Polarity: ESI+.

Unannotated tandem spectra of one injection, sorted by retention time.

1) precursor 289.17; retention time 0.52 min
83.0494:367
84.9596:671
91.1229:10000
127.0995:9849
215.1050:570
224.8965:392
237.9085:595
242.9049:553
243.1391:595
271.1335:382

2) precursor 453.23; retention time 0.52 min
91.1228:10000
127.0995:6953
129.0967:1704

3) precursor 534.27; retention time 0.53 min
91.1229:10000
127.0993:8247
129.0965:1626
252.8309:344
289.1673:664
291.1653:1266
459.9585:334

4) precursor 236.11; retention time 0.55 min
84.9595:746
117.0545:339
159.0650:10000
184.9539:469
194.9393:368
212.9497:5747
217.9518:1174

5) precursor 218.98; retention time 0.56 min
116.9881:180
134.9986:277
144.9829:100
154.9672:125
162.9935:303
172.9778:503
182.9616:164
190.9883:1776
200.9726:2207
218.9834:10000

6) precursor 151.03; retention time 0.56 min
82.0135:4663
86.9923:2120
100.0238:4966
105.0028:1621
110.0081:5913
118.0343:395
128.0186:10000

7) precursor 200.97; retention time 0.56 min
110.0086:1016
128.0190:3328
129.0201:889
130.0164:1548
134.9986:2241
162.9935:2595
172.9777:1748
186.9838:1481
190.9883:10000
200.9725:3384

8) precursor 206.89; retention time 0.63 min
80.9479:10000
90.9766:503
145.0492:490
163.0863:811
189.1010:1544
189.1384:977

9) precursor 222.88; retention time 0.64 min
164.9203:10000
181.9779:359
199.9883:311
205.0965:865
205.1333:2598

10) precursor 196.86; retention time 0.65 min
80.9479:10000
82.9449:443
128.0191:507
138.0908:315
165.0654:306
179.1051:417

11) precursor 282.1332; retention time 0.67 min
149.0960:839
151.0751:897
178.0859:1242
194.1172:1001
224.0913:1286
236.1277:2860
240.1225:632
264.1219:743
264.1591:547
282.1331:10000

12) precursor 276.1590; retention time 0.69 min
80.9479:2688
82.9449:776
214.1584:96
216.1383:107
230.1176:95
230.1536:97
258.1495:367
276.1590:10000

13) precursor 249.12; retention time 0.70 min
80.9479:1582
127.0751:3267
187.1226:509
202.9201:691
203.1178:581
216.0889:383
220.9309:361
225.9361:507
231.1125:4836
249.1234:10000

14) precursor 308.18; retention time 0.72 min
80.9478:951
82.9449:284
96.9217:340
162.0907:214
164.9205:126
190.9884:332
270.9455:115
290.1399:138
290.1746:200
308.1845:10000

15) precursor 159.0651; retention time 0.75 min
99.9797:1851
117.0545:365
117.9903:10000
136.0008:7041
141.0066:399
159.0651:1869

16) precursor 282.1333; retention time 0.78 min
149.0960:574
151.0754:757
178.0862:1208
191.1060:556
194.1176:872
224.0917:1232
236.1281:2505
240.1223:557
264.1232:399
282.1331:10000

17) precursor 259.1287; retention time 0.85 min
151.0859:152
184.0840:1387
185.0920:260
199.1070:169
212.0786:338
213.0869:804
223.1077:457
241.1181:285
244.1051:2264
259.1282:10000

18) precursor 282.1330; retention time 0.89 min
149.0958:512
151.0753:526
178.0857:1006
194.1174:825
224.0918:892
236.1276:1777
240.1228:339
264.0851:516
264.1205:543
282.1327:10000

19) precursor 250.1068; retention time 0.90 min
96.0442:190
126.0547:275
138.0548:1951
168.0653:544
188.1063:191
204.1016:427
232.0811:529
232.0971:479
232.1343:198
250.1071:10000

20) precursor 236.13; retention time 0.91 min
117.0544:217
126.0551:244
159.0650:6255
176.1064:462
190.0851:302
190.1221:334
192.1015:300
218.0809:471
218.1175:645
236.1273:10000

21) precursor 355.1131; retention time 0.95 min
111.0437:959
273.0850:767
275.1018:1794
291.0971:2742
293.1143:1010
309.1055:1221
319.0914:2996
337.1023:9746
337.1392:1499
355.1125:10000

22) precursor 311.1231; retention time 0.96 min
231.1128:667
247.1066:609
249.1236:414
265.1168:738
275.1016:1203
293.0763:594
293.1126:3711
293.1501:569
294.0924:420
311.1237:10000

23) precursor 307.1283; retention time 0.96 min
245.1295:278
261.1225:270
263.1402:273
271.1064:271
278.1497:227
289.0803:249
289.1176:1288
289.1506:209
290.1028:191
307.1288:10000

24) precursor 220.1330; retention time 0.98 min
110.0599:190
111.0438:232
126.0543:159
128.0702:382
170.0806:279
174.1270:289
176.1062:159
188.0913:152
202.1223:422
220.1325:10000

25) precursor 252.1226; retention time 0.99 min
111.0438:436
124.0755:906
177.1144:264
180.1014:449
192.1006:223
206.0815:215
206.1163:388
234.0756:416
234.1118:1713
252.1243:10000

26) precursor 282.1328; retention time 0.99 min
149.0958:515
151.0750:670
178.0859:1058
194.1171:787
224.0916:1017
236.1276:2068
240.1227:369
264.0829:513
264.1225:510
282.1331:10000

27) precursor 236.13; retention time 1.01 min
117.0546:222
159.0650:5298
176.1064:413
190.0854:229
190.1220:219
192.1013:241
218.0805:304
218.1174:726
236.1274:10000

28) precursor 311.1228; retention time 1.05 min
203.1180:372
231.1127:995
247.1080:1057
249.1230:544
265.1176:732
275.1024:1945
293.1125:5254
293.1501:548
294.0973:500
311.1233:10000

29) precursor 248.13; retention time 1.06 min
125.0596:56
202.0860:102
202.1225:160
204.1000:74
204.1376:122
218.0663:241
230.0800:62
230.1171:465
230.1538:87
248.1279:10000

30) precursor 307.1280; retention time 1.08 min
164.0819:152
245.1285:362
261.1220:170
263.1379:237
271.1067:216
289.0813:275
289.1175:1328
289.1524:294
290.1028:186
307.1286:10000
